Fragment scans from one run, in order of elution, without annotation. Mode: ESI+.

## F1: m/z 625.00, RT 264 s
m/z: 89.0601, 91.0548, 115.0541, 121.0288, 133.0871, 149.0238, 184.1137, 197.0430, 198.1277, 199.1354, 204.9809, 207.0662, 217.1059, 256.1702, 296.1480, 300.1211, 311.1831, 335.1106, 363.0691, 421.2410, 435.2206, 449.2005, 479.2460, 493.2264, 508.3000, 547.3333, 569.3149, 569.5561, 570.3179, 571.3201, 583.2939, 584.2971, 585.2891, 586.2925, 620.3993, 621.4028
int: 2, 3, 3, 3, 5, 11, 3, 2, 8, 9, 6, 4, 4, 11, 5, 9, 9, 3, 13, 3, 6, 2, 4, 2, 2, 4, 100, 4, 25, 5, 11, 3, 10, 2, 9, 3

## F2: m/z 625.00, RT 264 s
m/z: 91.0547, 105.0701, 112.1124, 115.0546, 121.0288, 133.0871, 149.0237, 197.0429, 198.1280, 199.1355, 201.0478, 204.9813, 207.0660, 208.1128, 217.1057, 256.1700, 296.1474, 300.1212, 311.1833, 363.0690, 364.0731, 365.1218, 421.2405, 435.2205, 449.2029, 479.2458, 493.2253, 569.3145, 570.3181, 571.3199, 583.2939, 585.2899, 589.1531, 597.2727, 620.3992, 621.4021
int: 6, 6, 5, 6, 6, 6, 22, 6, 12, 15, 5, 6, 9, 7, 9, 18, 11, 23, 22, 37, 6, 5, 10, 17, 6, 10, 6, 100, 25, 5, 17, 10, 6, 6, 17, 5

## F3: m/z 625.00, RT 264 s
m/z: 91.0545, 105.0702, 112.1122, 115.0546, 121.0287, 149.0238, 184.1329, 197.0427, 198.1276, 199.1355, 201.0473, 207.0662, 208.1130, 217.1054, 256.1700, 279.0954, 296.1477, 300.1212, 301.1255, 306.2074, 311.1836, 363.0689, 364.0726, 421.2406, 422.2529, 435.2196, 449.2009, 479.2469, 493.2261, 525.1597, 569.3140, 570.3178, 583.2933, 589.1531, 597.2720, 620.3983
int: 12, 12, 9, 12, 13, 50, 13, 12, 14, 16, 10, 20, 21, 13, 20, 10, 24, 53, 10, 11, 41, 100, 15, 28, 11, 43, 13, 19, 11, 9, 72, 17, 18, 14, 9, 22

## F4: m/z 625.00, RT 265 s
m/z: 91.0545, 105.0701, 112.1124, 115.0545, 121.0287, 124.0765, 149.0237, 152.1072, 184.1329, 197.0427, 201.0469, 207.0658, 208.1128, 256.1697, 273.1682, 279.0961, 296.1481, 300.1215, 301.1243, 306.2067, 311.1837, 363.0693, 364.0723, 379.0346, 421.2411, 435.2204, 436.2245, 449.2007, 465.2658, 479.2457, 487.2148, 493.2260, 525.1584, 569.3135, 589.1529, 620.3995
int: 11, 11, 10, 12, 12, 10, 51, 10, 14, 12, 9, 19, 19, 10, 9, 9, 25, 59, 10, 11, 37, 100, 15, 8, 30, 42, 8, 12, 9, 20, 8, 9, 10, 20, 19, 11

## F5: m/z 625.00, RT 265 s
m/z: 84.9604, 91.0545, 105.0706, 112.1128, 115.0548, 117.0695, 121.0287, 124.0766, 149.0238, 152.1074, 184.1338, 197.0428, 207.0660, 208.1133, 273.1677, 278.1407, 279.0952, 296.1482, 300.1215, 301.1250, 306.2078, 311.1835, 363.0695, 364.0724, 421.2411, 422.2458, 435.2209, 436.2245, 449.2022, 451.2513, 465.2669, 479.2480, 487.2155, 493.2264, 525.1583, 589.1536
int: 9, 12, 13, 12, 15, 8, 12, 14, 51, 13, 14, 13, 20, 17, 13, 9, 9, 27, 84, 14, 14, 49, 100, 15, 44, 10, 54, 11, 12, 11, 12, 24, 9, 11, 11, 27

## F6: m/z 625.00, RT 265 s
m/z: 84.9602, 91.0543, 105.0699, 112.1125, 115.0546, 117.0697, 121.0286, 124.0765, 149.0239, 152.1077, 197.0427, 201.0484, 207.0662, 208.1136, 227.0601, 273.1679, 279.0955, 296.1480, 300.1212, 301.1254, 306.2068, 311.1836, 312.1878, 363.0691, 364.0720, 421.2413, 422.2451, 435.2201, 436.2238, 449.2018, 449.3099, 451.2510, 465.2663, 479.2463, 493.2254, 589.1531
int: 10, 15, 18, 15, 20, 11, 11, 15, 48, 17, 13, 10, 23, 16, 11, 21, 11, 24, 100, 16, 21, 76, 13, 82, 13, 73, 14, 76, 15, 14, 16, 14, 18, 26, 12, 31

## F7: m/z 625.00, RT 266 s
m/z: 77.0389, 91.0539, 105.0698, 112.1123, 115.0547, 117.0704, 124.0765, 128.0616, 149.0237, 152.1077, 201.0470, 207.0660, 208.1135, 227.0609, 271.1527, 273.1680, 279.0958, 296.1481, 300.1211, 301.1249, 306.2071, 311.1833, 312.1866, 347.2029, 363.0693, 421.2410, 422.2439, 435.2208, 436.2239, 449.1991, 449.3101, 451.2501, 465.2669, 479.2455, 493.2283, 589.1537
int: 11, 13, 18, 19, 19, 11, 11, 10, 32, 11, 10, 19, 10, 13, 9, 25, 10, 13, 74, 12, 27, 88, 13, 11, 47, 94, 17, 100, 19, 12, 26, 20, 25, 19, 12, 22

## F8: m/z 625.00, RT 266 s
m/z: 77.0391, 84.9599, 91.0544, 105.0702, 112.1124, 115.0546, 117.0693, 128.0626, 149.0238, 161.0959, 172.0864, 201.0479, 207.0661, 227.0605, 229.0691, 271.1512, 273.1674, 279.0953, 300.1210, 306.2071, 311.1833, 312.1866, 313.1275, 347.2041, 363.0686, 421.2408, 422.2447, 435.2203, 436.2242, 449.1999, 449.3094, 451.2506, 465.2664, 479.2459, 493.2253, 589.1542
int: 8, 9, 12, 15, 16, 14, 8, 9, 18, 8, 7, 8, 12, 9, 8, 7, 26, 8, 35, 26, 69, 12, 7, 8, 18, 72, 13, 100, 19, 13, 25, 21, 28, 13, 7, 11

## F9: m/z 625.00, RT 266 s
m/z: 77.0388, 84.9601, 91.0547, 105.0701, 112.1123, 115.0548, 128.0627, 149.0241, 157.1337, 172.0882, 198.0667, 201.0475, 207.0663, 229.0680, 243.0889, 271.1523, 273.1673, 279.0960, 300.1210, 306.2066, 311.1833, 312.1869, 313.1262, 347.2039, 351.1786, 421.2406, 422.2437, 435.2202, 436.2234, 449.2004, 449.3095, 451.2506, 465.2665, 479.2462, 493.2258, 589.1530
int: 8, 9, 10, 13, 19, 12, 9, 15, 8, 12, 11, 8, 12, 7, 10, 8, 25, 9, 17, 22, 65, 10, 7, 9, 7, 60, 11, 100, 18, 16, 22, 19, 29, 12, 8, 7

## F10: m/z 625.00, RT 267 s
m/z: 77.0391, 84.9602, 91.0546, 100.1122, 105.0702, 112.1127, 115.0545, 128.0625, 149.0236, 157.1340, 172.0871, 198.0663, 201.0473, 207.0659, 208.1333, 229.0686, 243.0887, 273.1676, 279.0968, 300.1212, 306.2074, 311.1835, 312.1874, 313.1262, 347.2033, 351.1775, 421.2414, 422.2431, 435.2206, 436.2243, 449.2013, 449.3099, 451.2508, 465.2668, 479.2458, 493.2258
int: 9, 12, 14, 9, 14, 26, 13, 11, 17, 13, 19, 22, 10, 14, 9, 12, 18, 25, 13, 9, 20, 79, 12, 13, 13, 11, 75, 13, 100, 19, 22, 22, 16, 27, 20, 12

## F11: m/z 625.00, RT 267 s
m/z: 77.0394, 84.9602, 91.0547, 100.1129, 105.0700, 112.1126, 115.0548, 128.0623, 149.0240, 157.1345, 172.0869, 198.0666, 201.0475, 207.0661, 229.0695, 243.0888, 273.1673, 279.0970, 306.2078, 311.1835, 312.1878, 313.1269, 347.2044, 351.1788, 375.1990, 421.2411, 422.2442, 435.2210, 436.2249, 449.2001, 449.3094, 450.2108, 451.2495, 465.2653, 479.2466, 493.2256
int: 11, 15, 14, 11, 13, 25, 15, 11, 20, 12, 29, 33, 13, 16, 14, 27, 21, 15, 11, 93, 14, 14, 13, 14, 12, 100, 19, 84, 16, 21, 15, 13, 10, 16, 21, 13

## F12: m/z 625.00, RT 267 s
m/z: 77.0390, 84.9599, 91.0548, 105.0702, 112.1123, 115.0547, 128.0626, 149.0237, 172.0872, 198.0667, 201.0471, 207.0658, 208.1319, 229.0677, 243.0889, 265.1071, 273.1673, 279.0964, 309.1682, 311.1831, 312.1868, 313.1261, 335.1110, 347.2035, 351.1794, 361.1823, 375.1981, 421.2409, 422.2427, 435.2203, 436.2243, 449.1987, 449.3087, 450.2096, 479.2458, 493.2244
int: 8, 12, 11, 11, 18, 12, 8, 15, 27, 29, 11, 15, 9, 12, 26, 8, 18, 13, 8, 75, 10, 14, 10, 13, 12, 8, 11, 100, 21, 53, 10, 14, 10, 11, 13, 11

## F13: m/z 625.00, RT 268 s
m/z: 77.0391, 84.9597, 91.0545, 105.0701, 112.1123, 115.0554, 130.0501, 149.0239, 172.0867, 198.0665, 201.0477, 207.0658, 208.1342, 229.0685, 243.0889, 265.1074, 273.1673, 279.0952, 296.1474, 309.1673, 311.1833, 312.1877, 313.1259, 335.1109, 347.2041, 351.1781, 375.1991, 421.2408, 422.2423, 435.2203, 436.2253, 449.2008, 449.3084, 450.2112, 461.1654, 493.2256
int: 10, 13, 13, 12, 17, 15, 10, 19, 24, 29, 15, 18, 9, 13, 25, 10, 26, 17, 19, 10, 77, 13, 17, 13, 14, 13, 15, 100, 22, 51, 10, 14, 10, 14, 10, 10

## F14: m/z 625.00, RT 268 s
m/z: 77.0396, 84.9604, 91.0549, 105.0699, 112.1122, 115.0547, 130.0505, 149.0237, 172.0876, 198.0663, 201.0475, 202.1596, 207.0656, 208.1349, 229.0694, 243.0890, 253.1403, 265.1069, 273.1673, 279.0949, 296.1483, 309.1678, 311.1834, 313.1262, 335.1118, 347.2032, 351.1772, 375.1989, 421.2409, 422.2418, 435.2202, 449.1995, 449.3097, 450.2122, 461.1658, 589.1537
int: 14, 19, 16, 14, 21, 17, 17, 22, 19, 21, 18, 16, 21, 12, 19, 18, 12, 13, 51, 18, 35, 15, 79, 26, 17, 15, 16, 19, 100, 21, 61, 16, 19, 18, 13, 15

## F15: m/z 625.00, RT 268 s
m/z: 77.0394, 84.9600, 91.0549, 98.0244, 105.0696, 112.1123, 115.0551, 130.0496, 149.0241, 201.0473, 202.1596, 207.0661, 229.0675, 265.1074, 273.1678, 274.1725, 279.0950, 296.1474, 309.1676, 311.1834, 313.1266, 335.1115, 345.1521, 347.2035, 351.1790, 375.1991, 421.2407, 422.2422, 435.2201, 436.2238, 449.1996, 449.3088, 450.2117, 461.1645, 589.1537, 612.3188
int: 15, 21, 20, 14, 16, 25, 21, 19, 28, 20, 23, 27, 23, 15, 90, 16, 23, 52, 18, 75, 32, 23, 13, 16, 19, 18, 100, 20, 70, 14, 18, 30, 20, 15, 28, 14

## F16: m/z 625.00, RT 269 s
m/z: 77.0396, 84.9601, 91.0547, 98.0241, 105.0701, 112.1124, 115.0545, 130.0504, 149.0235, 201.0469, 202.1593, 207.0657, 208.1338, 229.0686, 273.1676, 274.1709, 279.0957, 296.1473, 309.1668, 311.1833, 313.1261, 335.1107, 347.2033, 351.1778, 375.2000, 421.2405, 422.2419, 429.1382, 435.2202, 436.2229, 449.2005, 449.3091, 450.2108, 589.1531, 612.3201, 613.3340
int: 11, 16, 15, 12, 14, 21, 13, 13, 24, 14, 16, 24, 12, 18, 100, 16, 15, 53, 14, 59, 26, 24, 12, 15, 11, 88, 20, 10, 58, 13, 15, 24, 14, 27, 16, 16

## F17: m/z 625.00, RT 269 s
m/z: 84.9601, 91.0545, 98.0241, 105.0700, 112.1126, 115.0543, 149.0231, 157.0763, 201.0469, 202.1589, 207.0660, 208.1339, 229.0671, 273.1676, 274.1703, 279.0945, 296.1472, 297.1515, 309.1666, 311.1833, 313.1257, 335.1107, 345.1524, 351.1795, 421.2408, 422.2406, 435.2202, 436.2234, 449.2002, 449.3084, 450.2094, 461.1638, 589.1530, 612.3200, 613.3377, 614.3429
int: 13, 12, 13, 11, 19, 10, 19, 9, 13, 10, 19, 9, 13, 100, 14, 14, 53, 9, 10, 50, 21, 28, 9, 12, 91, 20, 58, 11, 16, 13, 12, 9, 21, 11, 39, 10

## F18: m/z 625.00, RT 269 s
m/z: 84.9599, 91.0543, 98.0244, 105.0705, 112.1124, 115.0549, 118.0661, 149.0233, 157.0761, 197.0432, 201.0474, 207.0658, 208.1340, 215.0535, 229.0674, 273.1679, 274.1712, 279.0951, 296.1475, 297.1527, 311.1830, 313.1259, 335.1110, 351.1783, 377.2134, 421.2409, 422.2412, 435.2202, 436.2228, 449.2018, 450.2105, 461.1638, 539.2239, 589.1537, 613.3401, 614.3442
int: 11, 9, 11, 8, 14, 8, 8, 16, 7, 7, 11, 16, 8, 7, 9, 89, 13, 11, 43, 7, 41, 18, 25, 8, 7, 100, 22, 60, 11, 12, 9, 7, 7, 11, 78, 21

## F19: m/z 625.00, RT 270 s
m/z: 84.9603, 91.0545, 98.0240, 105.0702, 112.1122, 115.0541, 118.0648, 130.0665, 133.0867, 149.0239, 157.0759, 201.0467, 207.0658, 208.1328, 273.1679, 274.1700, 279.0946, 296.1472, 311.1834, 313.1265, 335.1109, 347.2040, 351.1793, 377.2151, 421.2412, 422.2424, 435.2203, 436.2237, 449.2006, 450.2115, 479.2478, 539.2211, 588.4103, 613.3405, 614.3445, 615.3455
int: 7, 6, 6, 5, 9, 5, 4, 4, 7, 11, 4, 6, 9, 5, 60, 9, 6, 23, 25, 11, 15, 4, 6, 5, 76, 16, 44, 9, 8, 6, 5, 6, 6, 100, 28, 6

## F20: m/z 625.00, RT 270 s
m/z: 84.9602, 91.0542, 105.0700, 112.1125, 115.0544, 133.0868, 149.0241, 177.1122, 201.0475, 207.0660, 208.1334, 273.1678, 274.1711, 279.0951, 296.1473, 311.1832, 313.1258, 335.1110, 347.2035, 351.1797, 377.2140, 421.2413, 422.2426, 429.1375, 435.2198, 436.2238, 449.2001, 450.2096, 479.2459, 539.2210, 588.4092, 591.3599, 608.3831, 613.3406, 614.3441, 615.3459
int: 5, 4, 3, 5, 3, 6, 7, 3, 4, 7, 3, 42, 6, 4, 9, 14, 6, 8, 3, 4, 3, 47, 10, 3, 28, 5, 5, 3, 5, 4, 5, 5, 3, 100, 27, 6

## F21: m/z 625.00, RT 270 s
m/z: 84.9603, 91.0542, 105.0703, 112.1126, 115.0541, 133.0871, 149.0240, 201.0469, 207.0653, 208.1338, 273.1678, 274.1711, 279.0935, 296.1472, 307.1517, 311.1831, 313.1272, 335.1111, 351.1775, 361.0907, 421.1108, 421.2412, 422.2416, 429.1381, 435.2206, 436.2232, 449.2012, 479.2458, 539.2214, 588.4099, 591.3584, 608.3855, 613.3407, 613.5909, 614.3446, 615.3461
int: 3, 3, 3, 3, 3, 6, 5, 3, 4, 3, 32, 4, 3, 3, 3, 10, 5, 5, 3, 3, 3, 30, 6, 2, 16, 3, 4, 4, 3, 4, 5, 3, 100, 3, 26, 6

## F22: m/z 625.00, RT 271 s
m/z: 84.9601, 89.0599, 91.0550, 112.1126, 115.0542, 133.0867, 149.0238, 177.0556, 177.1120, 201.0470, 207.0663, 215.0535, 273.1682, 274.1711, 279.0940, 307.1535, 311.1837, 313.1264, 335.1113, 351.1805, 361.0905, 421.1119, 421.2409, 422.2424, 429.1367, 435.2204, 436.2247, 479.2464, 559.1432, 588.4111, 591.3599, 608.3840, 613.3409, 613.5914, 614.3451, 615.3466
int: 3, 2, 3, 3, 2, 6, 4, 2, 2, 2, 4, 2, 27, 4, 3, 3, 9, 4, 5, 2, 3, 4, 24, 6, 2, 12, 2, 3, 2, 3, 5, 3, 100, 3, 27, 7

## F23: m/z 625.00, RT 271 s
m/z: 84.9602, 89.0597, 91.0545, 105.0703, 107.0500, 112.1125, 115.0544, 133.0865, 149.0235, 177.1136, 201.0474, 207.0658, 208.1336, 215.0528, 273.1681, 274.1718, 279.0941, 307.1520, 311.1834, 313.1260, 335.1104, 351.1797, 361.0914, 421.1109, 421.2415, 422.2420, 429.1369, 435.2206, 479.2473, 493.2279, 591.3600, 608.3862, 613.3409, 613.5912, 614.3448, 615.3467
int: 3, 2, 2, 2, 1, 2, 2, 6, 4, 2, 2, 4, 2, 2, 25, 3, 2, 2, 8, 4, 4, 3, 2, 5, 19, 4, 1, 8, 2, 2, 5, 3, 100, 3, 28, 6

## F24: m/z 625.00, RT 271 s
m/z: 84.9603, 89.0600, 91.0547, 105.0703, 112.1129, 115.0540, 128.0629, 133.0869, 149.0241, 177.1133, 201.0474, 207.0660, 215.0531, 273.1678, 274.1716, 279.0953, 302.2124, 307.1531, 311.1840, 313.1270, 335.1110, 351.1802, 421.1110, 421.2410, 422.2431, 429.1388, 435.2199, 479.2459, 481.2634, 591.3597, 592.3638, 608.3850, 613.3410, 613.5915, 614.3448, 615.3470
int: 2, 2, 2, 1, 1, 1, 1, 5, 4, 3, 2, 3, 1, 20, 3, 2, 1, 1, 5, 3, 4, 2, 4, 9, 2, 1, 3, 2, 1, 5, 1, 3, 100, 4, 27, 7

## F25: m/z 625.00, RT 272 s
m/z: 84.9601, 89.0602, 91.0551, 105.0706, 112.1128, 115.0537, 133.0868, 149.0238, 177.1125, 181.1333, 201.0467, 207.0662, 215.0531, 221.1374, 273.1677, 274.1712, 279.0938, 302.2118, 311.1832, 313.1267, 335.1107, 351.1794, 421.1109, 421.2407, 435.2202, 479.2461, 481.2621, 511.1775, 591.3589, 592.3605, 608.3856, 609.3892, 613.3414, 614.3448, 615.3478, 616.3485
int: 2, 3, 2, 1, 1, 1, 7, 4, 3, 2, 1, 3, 1, 1, 18, 3, 1, 1, 4, 2, 3, 2, 4, 4, 2, 1, 1, 1, 6, 2, 4, 1, 100, 19, 5, 1

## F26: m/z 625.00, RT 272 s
m/z: 84.9600, 89.0602, 115.0553, 133.0867, 149.0235, 177.1125, 181.1333, 207.0658, 273.1678, 274.1712, 279.0949, 311.1835, 313.1265, 335.1104, 351.1797, 421.1112, 421.2401, 591.3592, 592.3629, 608.3855, 613.3415, 614.3450, 615.3444, 616.3499
int: 1, 2, 1, 5, 3, 3, 2, 2, 11, 2, 1, 3, 1, 3, 1, 4, 1, 5, 1, 3, 100, 27, 5, 1

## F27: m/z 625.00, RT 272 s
m/z: 84.9600, 89.0600, 91.0549, 105.0701, 112.1126, 115.0547, 133.0868, 149.0238, 163.0339, 177.1130, 181.1337, 201.0470, 205.0819, 207.0659, 215.0533, 273.1678, 274.1712, 279.0932, 311.1834, 313.1261, 335.1108, 338.2321, 351.1802, 421.1103, 449.3100, 481.2613, 511.1780, 539.3030, 591.3587, 592.3627, 608.3853, 613.3407, 613.5911, 614.3444, 615.3459
int: 2, 2, 1, 1, 1, 1, 5, 5, 1, 3, 3, 1, 2, 3, 1, 11, 1, 1, 4, 1, 3, 1, 1, 5, 1, 1, 2, 1, 5, 1, 3, 100, 4, 27, 6

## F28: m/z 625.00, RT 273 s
m/z: 84.9601, 89.0600, 91.0548, 105.0703, 112.1122, 115.0541, 128.0627, 133.0872, 149.0240, 163.0329, 177.1127, 181.1343, 201.0473, 205.0806, 207.0671, 215.0540, 273.1678, 274.1721, 279.0955, 311.1833, 335.1100, 338.2327, 351.1811, 363.0689, 421.1107, 422.1150, 449.3110, 511.1784, 523.2729, 539.3037, 591.3586, 608.3863, 613.3409, 613.5915, 614.3446, 615.3465
int: 3, 2, 3, 2, 2, 2, 2, 5, 8, 4, 2, 5, 3, 8, 6, 2, 13, 2, 3, 8, 5, 3, 3, 2, 9, 2, 2, 4, 2, 2, 5, 3, 100, 3, 26, 6

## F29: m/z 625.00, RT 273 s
m/z: 84.9602, 91.0545, 105.0702, 112.1125, 115.0545, 128.0616, 133.0870, 136.0221, 149.0240, 163.0333, 177.1123, 181.1339, 201.0474, 205.0806, 206.0831, 207.0668, 215.0533, 220.1710, 228.0667, 273.1681, 279.0954, 305.1007, 311.1837, 335.1112, 338.2329, 351.1814, 363.0697, 421.1109, 422.1151, 449.3108, 511.1790, 523.2733, 591.3591, 613.3414, 614.3452, 615.3467
int: 7, 5, 5, 5, 5, 4, 7, 5, 20, 17, 4, 8, 6, 31, 5, 14, 4, 4, 4, 22, 6, 5, 17, 7, 8, 6, 4, 25, 4, 6, 12, 5, 4, 100, 26, 6

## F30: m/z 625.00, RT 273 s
m/z: 84.9601, 91.0545, 112.1125, 115.0546, 121.0287, 136.0221, 149.0238, 162.1279, 163.0329, 181.1338, 201.0465, 205.0803, 206.0832, 207.0672, 210.1295, 220.1708, 228.0655, 266.1767, 273.1681, 279.0956, 293.1391, 296.1472, 305.1004, 311.1833, 335.1108, 338.2330, 351.1797, 363.0698, 399.1992, 421.1111, 422.1147, 449.3091, 511.1796, 523.2711, 613.3408, 614.3445
int: 15, 16, 13, 12, 12, 16, 55, 20, 56, 14, 14, 100, 12, 41, 14, 23, 12, 12, 47, 13, 11, 14, 15, 38, 12, 27, 16, 13, 12, 83, 15, 16, 27, 17, 92, 25

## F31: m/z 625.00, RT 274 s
m/z: 84.9601, 91.0542, 112.1129, 114.0916, 121.0286, 128.0631, 136.0218, 149.0237, 162.1279, 163.0329, 201.0468, 205.0804, 206.0838, 207.0669, 210.1282, 220.1702, 228.0666, 229.0488, 266.1758, 273.1681, 279.0948, 296.1479, 305.1003, 311.1838, 337.2101, 338.2330, 351.1797, 363.0691, 399.1998, 421.1110, 422.1155, 449.3100, 479.2462, 511.1798, 523.2734, 613.3398
int: 15, 13, 13, 11, 13, 11, 14, 66, 30, 50, 12, 88, 11, 43, 12, 35, 13, 12, 18, 52, 14, 30, 19, 37, 12, 25, 15, 16, 13, 100, 19, 21, 12, 14, 23, 29

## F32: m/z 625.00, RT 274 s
m/z: 84.9602, 91.0547, 105.0703, 112.1132, 115.0545, 121.0289, 128.0633, 149.0239, 162.1283, 163.0333, 201.0475, 205.0804, 207.0663, 210.1290, 215.0537, 220.1703, 228.0667, 229.0493, 248.1654, 266.1762, 273.1680, 279.0953, 296.1479, 305.1003, 311.1833, 337.2101, 338.2330, 351.1785, 363.0694, 399.1996, 421.1111, 422.1148, 449.3103, 479.2477, 523.2720, 537.2521
int: 12, 12, 8, 10, 10, 14, 8, 67, 24, 27, 11, 51, 39, 9, 10, 31, 11, 14, 8, 13, 46, 11, 37, 19, 28, 9, 13, 10, 18, 8, 100, 19, 23, 11, 18, 8

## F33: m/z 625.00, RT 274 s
m/z: 84.9603, 91.0548, 98.0240, 105.0704, 112.1123, 115.0548, 121.0286, 128.0639, 149.0238, 162.1284, 163.0332, 201.0472, 205.0806, 207.0665, 215.0538, 220.1702, 228.0662, 229.0493, 266.1750, 273.1681, 274.1708, 279.0945, 296.1479, 297.1515, 305.1005, 311.1835, 351.1778, 363.0692, 421.1111, 422.1139, 449.3102, 450.3122, 479.2461, 523.2726, 537.2505, 621.3837
int: 11, 10, 8, 8, 10, 9, 14, 8, 67, 18, 14, 11, 29, 41, 9, 22, 12, 15, 10, 50, 8, 9, 49, 8, 18, 26, 8, 19, 100, 19, 33, 8, 12, 16, 9, 9

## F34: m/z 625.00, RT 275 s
m/z: 84.9600, 91.0546, 98.0241, 105.0703, 112.1121, 115.0548, 121.0285, 128.0631, 149.0237, 162.1288, 197.0423, 201.0471, 205.0804, 207.0662, 215.0546, 220.1703, 228.0662, 229.0485, 273.1677, 274.1699, 279.0959, 296.1473, 297.1511, 305.1005, 311.1832, 351.1806, 363.0685, 421.1107, 422.1144, 449.3098, 465.2689, 479.2473, 493.2259, 523.2719, 537.2516, 621.3841
int: 12, 11, 11, 9, 13, 10, 16, 9, 69, 13, 11, 11, 17, 40, 10, 16, 18, 13, 54, 8, 12, 73, 11, 18, 28, 10, 19, 100, 18, 35, 12, 17, 9, 19, 10, 16

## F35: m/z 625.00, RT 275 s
m/z: 84.9600, 91.0544, 98.0241, 105.0697, 112.1123, 115.0547, 121.0293, 128.0625, 149.0235, 197.0432, 201.0470, 205.0805, 207.0659, 214.0867, 215.0527, 220.1708, 228.0657, 229.0476, 273.1680, 279.0945, 296.1476, 297.1509, 305.1005, 311.1830, 351.1786, 363.0680, 403.1940, 421.1112, 422.1149, 449.3101, 465.2674, 479.2453, 493.2255, 523.2717, 537.2547, 621.3830
int: 14, 12, 15, 9, 16, 11, 13, 8, 57, 14, 12, 10, 35, 8, 10, 8, 28, 10, 47, 11, 100, 14, 14, 26, 14, 15, 8, 88, 15, 32, 24, 26, 12, 24, 11, 21

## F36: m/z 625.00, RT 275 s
m/z: 84.9599, 91.0544, 98.0241, 105.0709, 112.1119, 115.0542, 121.0283, 128.0633, 149.0239, 186.0916, 197.0427, 201.0470, 207.0657, 214.0873, 215.0532, 228.0660, 261.1314, 273.1678, 279.0952, 296.1477, 297.1510, 305.0996, 311.1829, 351.1779, 363.0696, 421.1112, 422.1140, 449.3095, 465.2669, 479.2464, 493.2278, 495.2780, 509.2923, 523.2715, 537.2531, 621.3837
int: 14, 13, 16, 11, 16, 10, 11, 10, 44, 10, 15, 12, 28, 15, 11, 33, 9, 29, 14, 100, 14, 11, 25, 16, 11, 71, 12, 18, 32, 41, 14, 9, 11, 20, 11, 20

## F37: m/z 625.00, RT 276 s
m/z: 84.9601, 91.0545, 98.0242, 105.0704, 112.1125, 115.0545, 121.0288, 128.0625, 149.0236, 186.0921, 197.0431, 201.0473, 207.0662, 214.0866, 215.0533, 228.0666, 273.1681, 279.0963, 296.1475, 297.1501, 305.1009, 311.1829, 351.1791, 363.0683, 399.1990, 421.1109, 422.1149, 465.2668, 479.2465, 480.2499, 493.2288, 495.2770, 509.2917, 523.2725, 537.2523, 621.3826
int: 16, 13, 15, 12, 17, 11, 11, 11, 48, 29, 17, 14, 32, 27, 13, 33, 22, 15, 100, 13, 12, 25, 20, 13, 13, 79, 15, 51, 66, 14, 18, 15, 18, 22, 14, 20

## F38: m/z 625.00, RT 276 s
m/z: 84.9602, 91.0544, 98.0238, 112.1124, 121.0281, 149.0238, 186.0915, 197.0430, 200.0714, 201.0474, 207.0656, 214.0864, 214.1231, 215.0530, 228.0666, 273.1674, 279.0946, 296.1476, 305.1004, 311.1829, 335.1102, 351.1794, 363.0686, 399.1988, 421.1108, 422.1152, 465.2668, 466.2701, 479.2466, 480.2501, 493.2277, 495.2764, 509.2926, 523.2737, 537.2538, 621.3826
int: 19, 15, 13, 16, 14, 64, 53, 17, 16, 16, 38, 36, 20, 17, 24, 16, 16, 88, 17, 29, 15, 24, 17, 16, 98, 17, 75, 17, 100, 20, 20, 21, 31, 21, 15, 26

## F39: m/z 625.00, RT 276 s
m/z: 84.9602, 91.0546, 112.1127, 115.0545, 116.0348, 121.0283, 128.0615, 149.0237, 158.0961, 186.0919, 200.0712, 201.0475, 207.0658, 214.0862, 214.1234, 215.0533, 261.1315, 279.0941, 296.1475, 305.1011, 311.1833, 335.1107, 351.1795, 363.0684, 421.1107, 422.1143, 465.2668, 466.2703, 479.2462, 480.2497, 493.2295, 495.2770, 509.2928, 523.2720, 537.2523, 621.3835
int: 14, 13, 15, 11, 13, 12, 12, 73, 12, 60, 28, 15, 38, 32, 22, 17, 13, 14, 62, 36, 27, 17, 20, 15, 100, 18, 90, 17, 99, 20, 20, 24, 30, 17, 12, 21

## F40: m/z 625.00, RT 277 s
m/z: 84.9605, 91.0548, 98.0242, 112.1129, 121.0289, 128.0634, 149.0240, 156.0817, 158.0961, 186.0919, 200.0713, 201.0477, 207.0658, 214.0869, 214.1240, 215.0529, 261.1310, 279.0952, 296.1477, 305.1008, 311.1836, 335.1104, 351.1790, 363.0704, 421.1112, 422.1152, 465.2679, 466.2718, 479.2468, 480.2513, 493.2289, 495.2783, 509.2930, 523.2739, 537.2532, 621.3835
int: 13, 12, 12, 12, 13, 11, 96, 11, 10, 49, 43, 12, 31, 25, 18, 14, 13, 13, 51, 66, 24, 19, 14, 12, 91, 17, 84, 17, 100, 20, 16, 28, 20, 14, 12, 25

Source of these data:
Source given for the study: cover crops
Run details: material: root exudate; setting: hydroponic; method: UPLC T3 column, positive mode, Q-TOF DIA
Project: CoverCrop RootExudates LCMS/MS DIA
Accession: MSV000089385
